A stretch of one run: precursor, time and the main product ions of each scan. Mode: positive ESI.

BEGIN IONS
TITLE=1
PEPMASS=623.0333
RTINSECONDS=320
331.951 14
351.961 10
353.961 7
393.968 22
413.979 14
415.971 14
455.986 19
457.988 9
475.993 25
477.989 38
540.005 100
541.010 10
558.018 36
623.032 84
END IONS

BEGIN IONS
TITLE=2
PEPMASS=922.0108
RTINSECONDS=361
135.002 6
184.070 5
249.145 3
262.752 3
421.222 5
516.989 4
537.033 3
922.014 100
END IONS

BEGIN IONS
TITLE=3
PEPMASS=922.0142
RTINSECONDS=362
104.106 5
275.114 4
301.140 4
436.904 3
485.248 3
485.281 4
644.011 9
789.981 6
910.967 4
922.014 100
END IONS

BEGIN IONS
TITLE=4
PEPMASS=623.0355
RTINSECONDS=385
289.942 8
331.952 19
351.959 11
393.968 22
413.979 18
415.971 14
455.991 24
457.986 6
475.992 24
477.992 45
540.008 100
541.009 12
558.019 32
623.030 96
END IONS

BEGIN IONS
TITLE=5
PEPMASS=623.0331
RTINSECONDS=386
331.953 11
351.963 9
393.971 20
395.973 6
413.980 14
415.969 16
455.989 24
457.978 7
475.994 23
477.991 35
540.007 88
541.009 10
558.014 29
623.031 100
END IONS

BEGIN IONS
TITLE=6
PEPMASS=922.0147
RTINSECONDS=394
97.031 4
104.110 4
165.019 5
274.094 6
301.138 47
302.140 9
403.231 4
516.842 4
565.924 4
599.474 4
789.957 5
790.004 6
922.012 100
END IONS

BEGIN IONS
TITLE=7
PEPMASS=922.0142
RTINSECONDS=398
99.042 4
116.912 5
149.012 5
197.002 4
204.088 5
288.945 4
301.127 15
329.207 5
421.230 6
664.643 6
922.012 100
END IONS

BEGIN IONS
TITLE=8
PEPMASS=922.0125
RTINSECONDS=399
135.001 11
184.077 10
204.097 5
297.216 5
301.057 5
301.092 9
301.135 33
302.133 8
337.256 5
421.230 5
789.961 7
922.018 100
END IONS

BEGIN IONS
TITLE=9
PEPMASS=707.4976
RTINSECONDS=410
184.073 31
221.055 6
321.147 8
348.981 5
365.132 16
407.214 7
410.881 5
421.168 6
421.241 20
425.170 6
437.192 5
576.960 5
688.698 5
707.495 100
END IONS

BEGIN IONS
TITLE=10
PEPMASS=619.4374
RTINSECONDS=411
331.961 11
351.957 6
373.958 9
393.973 24
413.972 17
415.968 11
455.994 21
457.979 7
475.994 19
477.988 38
540.005 88
541.001 8
558.021 26
619.439 100
END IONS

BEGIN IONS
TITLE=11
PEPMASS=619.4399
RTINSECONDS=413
311.948 7
331.952 19
351.967 10
393.976 17
413.979 15
415.974 19
455.990 22
475.992 17
477.985 38
539.922 10
540.006 100
541.013 8
558.019 43
619.438 76
END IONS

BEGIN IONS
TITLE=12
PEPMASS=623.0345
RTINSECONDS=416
287.947 9
331.957 11
351.958 7
393.971 23
413.980 11
415.969 14
455.989 16
475.995 23
477.991 40
478.983 7
540.006 88
541.005 13
558.017 33
623.028 100
END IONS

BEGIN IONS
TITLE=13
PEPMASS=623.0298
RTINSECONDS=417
331.952 13
351.960 10
353.949 9
393.970 24
413.977 22
415.976 10
455.989 17
457.982 9
475.991 26
477.990 40
540.003 100
541.002 11
558.015 30
623.031 88
END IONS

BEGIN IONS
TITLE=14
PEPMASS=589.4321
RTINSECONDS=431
134.995 4
138.054 2
159.073 2
166.937 2
237.102 2
316.970 3
373.168 2
509.273 21
510.218 2
531.264 5
562.176 2
589.428 100
END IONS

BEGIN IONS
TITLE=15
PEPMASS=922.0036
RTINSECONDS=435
135.001 8
184.067 6
186.060 7
204.086 9
301.132 9
314.079 6
551.896 5
841.629 6
922.014 100
END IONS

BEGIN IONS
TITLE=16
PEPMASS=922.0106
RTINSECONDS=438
135.010 7
146.985 9
204.084 7
234.070 5
264.267 7
301.113 5
301.148 15
319.285 5
612.165 5
667.643 5
789.980 6
840.674 8
922.013 100
END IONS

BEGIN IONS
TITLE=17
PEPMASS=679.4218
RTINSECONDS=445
135.003 2
200.949 3
216.916 2
335.219 2
336.188 1
337.100 2
359.208 2
365.107 3
365.139 4
401.225 3
421.208 2
528.253 1
677.403 3
679.420 100
END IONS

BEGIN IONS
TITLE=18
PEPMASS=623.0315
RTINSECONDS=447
289.947 6
331.951 11
351.957 7
393.970 29
413.976 12
415.971 15
455.987 19
457.980 6
475.992 22
477.992 41
540.006 100
541.017 12
558.016 24
623.032 91
END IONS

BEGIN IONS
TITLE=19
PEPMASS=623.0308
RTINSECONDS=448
289.941 10
309.954 8
331.951 14
351.961 10
393.972 23
413.978 11
415.966 21
455.984 21
475.993 28
477.991 46
540.006 100
541.005 12
558.019 36
623.032 85
END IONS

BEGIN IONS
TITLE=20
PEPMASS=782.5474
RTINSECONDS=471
135.004 10
146.977 19
184.071 100
185.071 4
207.012 6
264.268 5
286.962 6
421.227 18
422.227 9
423.214 5
579.528 6
597.502 7
599.505 12
600.473 5
END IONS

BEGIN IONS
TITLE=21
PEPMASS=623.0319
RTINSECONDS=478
289.944 15
331.950 15
351.956 16
393.972 36
413.971 14
415.974 14
455.986 21
457.982 15
475.993 27
477.989 38
540.004 100
541.002 18
558.017 28
623.031 85
END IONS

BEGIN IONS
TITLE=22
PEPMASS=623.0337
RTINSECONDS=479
125.992 15
289.939 13
331.956 16
393.969 36
413.976 24
415.979 12
455.992 18
475.954 12
475.992 33
477.988 59
540.006 100
541.001 13
558.022 37
623.026 99
END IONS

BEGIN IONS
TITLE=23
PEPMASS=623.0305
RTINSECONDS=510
287.944 12
331.954 19
393.973 24
413.972 18
415.977 11
455.984 27
457.989 9
475.989 25
477.987 35
540.006 100
541.010 15
558.022 26
559.003 8
623.033 88
END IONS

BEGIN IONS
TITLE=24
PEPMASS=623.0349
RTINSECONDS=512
226.957 12
331.955 20
351.955 12
393.941 10
393.973 24
413.974 18
415.969 14
455.982 20
475.998 19
477.996 35
478.986 11
540.006 100
558.023 35
623.033 74
END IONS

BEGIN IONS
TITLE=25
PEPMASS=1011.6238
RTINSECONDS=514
134.994 5
200.936 4
200.960 7
202.994 4
216.926 5
226.950 12
337.085 4
446.882 4
464.906 4
472.899 5
616.839 5
626.595 4
1009.602 4
1011.625 100
END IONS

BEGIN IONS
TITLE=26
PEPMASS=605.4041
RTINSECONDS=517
162.059 8
179.071 17
189.056 9
200.950 37
207.065 31
216.915 12
225.071 93
381.155 10
433.256 15
434.264 10
493.279 23
545.379 24
546.383 10
605.398 100
END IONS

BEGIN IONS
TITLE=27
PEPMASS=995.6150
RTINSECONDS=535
158.963 10
200.928 10
200.952 13
206.881 7
216.927 14
226.954 28
270.962 7
352.821 8
352.889 10
384.853 9
488.858 7
608.849 7
993.611 12
995.626 100
END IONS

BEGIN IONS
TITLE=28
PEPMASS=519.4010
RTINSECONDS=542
120.989 2
134.990 3
135.006 6
158.964 4
180.893 3
190.925 4
200.947 4
218.840 2
226.949 4
237.147 20
269.111 3
477.351 4
517.477 3
519.401 100
END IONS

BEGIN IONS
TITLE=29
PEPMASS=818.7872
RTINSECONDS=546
124.998 5
135.002 5
184.072 100
185.073 8
200.949 10
207.017 6
216.919 32
218.914 9
226.951 42
270.975 11
294.940 6
410.853 7
421.230 22
510.275 6
END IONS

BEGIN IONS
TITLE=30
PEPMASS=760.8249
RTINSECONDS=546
135.007 9
158.966 28
184.072 100
185.074 10
200.946 15
216.918 64
218.918 14
226.953 89
270.978 7
294.929 6
352.894 6
362.930 6
420.895 8
421.227 28
END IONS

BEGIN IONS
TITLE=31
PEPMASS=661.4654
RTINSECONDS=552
179.071 10
189.059 13
200.948 9
207.063 22
216.920 9
225.075 54
226.076 9
377.195 13
489.313 18
549.348 22
601.445 19
658.506 11
659.508 9
661.464 100
END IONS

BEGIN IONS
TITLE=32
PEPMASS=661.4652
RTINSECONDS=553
135.000 9
179.064 7
207.057 8
207.067 9
225.075 70
226.081 8
243.088 11
489.316 27
549.333 23
601.448 27
602.446 7
658.497 11
659.493 8
661.467 100
END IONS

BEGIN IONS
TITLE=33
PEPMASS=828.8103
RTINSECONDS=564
135.003 6
158.966 20
174.948 6
216.920 36
218.916 6
226.953 100
270.953 6
294.937 13
299.122 6
352.890 21
420.876 13
430.910 7
560.503 17
562.507 7
END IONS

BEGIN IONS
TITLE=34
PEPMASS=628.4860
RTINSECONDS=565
134.997 3
158.964 6
200.954 10
216.922 11
218.920 5
226.929 6
226.952 11
421.227 9
457.258 2
560.352 2
560.500 100
561.506 44
562.500 9
570.370 4
END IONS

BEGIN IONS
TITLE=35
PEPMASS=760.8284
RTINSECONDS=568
128.955 8
158.962 32
184.074 22
200.943 13
216.924 73
218.921 20
221.063 8
226.892 9
226.951 100
352.899 16
354.894 12
362.905 9
420.891 10
421.219 23
END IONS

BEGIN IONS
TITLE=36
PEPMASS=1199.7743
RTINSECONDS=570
448.026 1
556.859 2
656.779 2
1196.782 1
1197.572 3
1197.640 5
1197.778 25
1199.777 100
END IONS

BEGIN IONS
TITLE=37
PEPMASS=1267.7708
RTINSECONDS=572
1199.491 4
1199.607 11
1199.791 100
1200.010 3
1200.467 5
1200.533 4
1200.779 91
1201.669 7
1201.783 28
1202.784 14
END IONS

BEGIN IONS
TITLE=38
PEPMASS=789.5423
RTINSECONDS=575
184.074 37
200.941 10
216.921 22
226.952 30
244.980 11
279.049 13
279.087 24
297.100 36
677.426 14
678.441 11
729.524 14
786.569 10
787.626 10
789.545 100
END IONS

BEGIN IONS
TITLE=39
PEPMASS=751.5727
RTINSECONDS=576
158.958 5
162.059 4
176.062 3
200.951 8
216.921 28
218.926 11
226.952 29
352.892 3
354.894 4
410.866 3
421.176 4
684.583 4
748.419 3
751.575 100
END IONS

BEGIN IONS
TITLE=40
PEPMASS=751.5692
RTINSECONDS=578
158.959 11
206.890 7
216.891 6
216.923 35
218.893 5
226.953 23
270.968 8
294.920 4
342.873 9
352.900 7
362.932 4
421.234 6
469.308 6
751.572 100
END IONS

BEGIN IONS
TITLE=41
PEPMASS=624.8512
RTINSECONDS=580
158.962 27
216.921 43
218.921 16
226.950 47
309.941 8
321.146 10
421.230 12
475.997 8
478.005 10
540.004 22
541.010 9
558.021 10
622.030 100
623.032 15
END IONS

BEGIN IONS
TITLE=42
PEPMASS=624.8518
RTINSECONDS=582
158.965 23
216.921 36
218.920 9
226.953 44
331.958 7
351.958 7
421.225 11
476.001 7
477.987 5
539.995 6
558.029 7
621.931 8
622.026 100
623.041 17
END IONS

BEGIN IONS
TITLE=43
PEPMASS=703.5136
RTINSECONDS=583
158.962 29
216.919 9
226.951 98
227.951 9
294.934 7
362.927 7
365.124 5
430.919 4
479.261 8
480.262 4
591.390 35
592.338 4
592.400 6
703.506 100
END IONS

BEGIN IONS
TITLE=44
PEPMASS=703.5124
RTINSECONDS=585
135.003 5
158.962 20
200.945 4
216.921 5
226.950 100
227.958 5
362.914 8
365.122 4
430.915 5
479.221 5
591.326 4
591.385 15
592.392 4
703.515 39
END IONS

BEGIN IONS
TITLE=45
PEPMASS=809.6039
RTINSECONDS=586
134.992 9
158.960 6
160.042 4
200.952 17
216.921 27
226.951 14
244.985 5
260.952 4
270.981 14
410.830 6
420.874 6
421.230 9
527.363 6
809.607 100
END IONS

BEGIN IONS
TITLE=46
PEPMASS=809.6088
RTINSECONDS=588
135.005 10
146.963 10
158.963 12
162.053 5
190.921 6
200.950 11
216.923 20
218.920 11
226.951 23
270.974 10
336.927 7
421.238 9
527.360 6
809.615 100
END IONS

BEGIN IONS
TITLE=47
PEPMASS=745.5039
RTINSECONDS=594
135.002 11
158.955 6
200.949 16
218.911 9
226.949 14
270.979 7
336.947 8
685.237 5
685.432 100
686.309 8
686.437 65
687.404 12
687.440 11
688.438 7
END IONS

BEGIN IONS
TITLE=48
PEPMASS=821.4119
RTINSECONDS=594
216.925 2
226.952 8
421.233 4
685.149 2
685.429 100
686.302 3
686.431 44
687.442 14
688.456 2
END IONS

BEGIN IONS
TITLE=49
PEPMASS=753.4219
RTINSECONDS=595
158.960 3
216.918 6
218.916 3
226.951 7
344.876 3
495.272 3
551.335 2
607.408 2
685.267 4
685.433 100
686.312 5
686.435 39
687.440 11
703.452 3
END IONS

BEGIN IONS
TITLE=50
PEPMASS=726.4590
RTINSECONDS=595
685.433 100
686.436 46
687.442 11
END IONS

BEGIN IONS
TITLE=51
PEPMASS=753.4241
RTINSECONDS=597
134.988 8
158.964 18
175.029 12
175.957 7
200.918 8
216.922 38
218.912 10
226.951 61
234.948 7
353.051 9
685.320 11
685.438 100
686.445 42
687.438 9
END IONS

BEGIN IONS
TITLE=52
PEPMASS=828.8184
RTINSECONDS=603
135.010 7
158.962 16
200.947 9
216.922 32
218.919 10
226.950 100
270.976 11
284.911 8
352.899 26
362.934 10
420.879 12
421.231 10
422.874 10
430.915 10
END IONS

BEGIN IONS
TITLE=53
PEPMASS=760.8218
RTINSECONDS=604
158.964 28
184.066 18
200.956 13
216.922 67
218.919 17
226.951 100
227.955 8
284.902 13
352.849 8
352.897 17
354.895 10
420.886 19
421.224 14
422.223 9
END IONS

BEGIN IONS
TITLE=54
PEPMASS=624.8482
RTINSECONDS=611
135.002 4
158.965 22
200.951 7
216.919 34
218.918 15
226.952 48
352.895 5
354.907 3
421.203 7
421.231 10
477.965 4
540.000 7
622.026 100
623.029 19
END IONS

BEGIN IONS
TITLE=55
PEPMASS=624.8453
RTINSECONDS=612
158.961 39
200.956 9
216.921 46
218.921 12
226.915 10
226.950 51
268.987 6
421.198 14
421.231 23
477.977 6
540.008 12
621.836 6
622.021 100
623.034 27
END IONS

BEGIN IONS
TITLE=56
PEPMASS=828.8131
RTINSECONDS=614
158.965 30
216.918 59
218.921 16
226.948 100
294.944 12
301.135 10
352.893 25
354.894 12
362.883 13
362.923 25
420.874 16
421.213 9
430.913 9
488.876 13
END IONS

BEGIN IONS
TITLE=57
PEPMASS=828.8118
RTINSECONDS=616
158.961 30
200.954 16
216.919 41
218.920 7
226.952 100
284.907 6
294.937 9
352.899 20
362.908 7
362.930 14
420.889 10
421.239 8
422.873 7
430.910 7
END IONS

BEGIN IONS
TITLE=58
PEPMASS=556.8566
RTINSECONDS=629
134.982 6
135.002 7
158.965 47
162.053 8
198.867 6
216.923 63
218.086 6
218.910 21
226.951 100
321.138 8
419.007 6
421.185 17
421.231 55
422.242 12
END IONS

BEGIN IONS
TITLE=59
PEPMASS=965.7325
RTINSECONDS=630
158.964 24
216.921 31
218.923 9
226.951 66
294.935 10
352.897 19
362.925 25
420.880 18
422.874 10
430.900 12
488.878 11
498.887 10
829.715 10
965.737 100
END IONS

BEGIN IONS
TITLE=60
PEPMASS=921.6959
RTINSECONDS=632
158.959 6
176.066 6
200.954 6
218.914 6
226.925 9
226.951 45
243.942 6
270.967 11
352.898 8
362.925 10
855.683 10
855.737 17
856.721 13
921.693 100
END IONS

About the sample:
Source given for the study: animalia
Acquired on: maXis
Preparation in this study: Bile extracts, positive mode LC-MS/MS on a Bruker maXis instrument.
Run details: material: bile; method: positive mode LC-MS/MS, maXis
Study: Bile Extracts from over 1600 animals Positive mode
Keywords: Bile Acids, Animals, Bile Salts
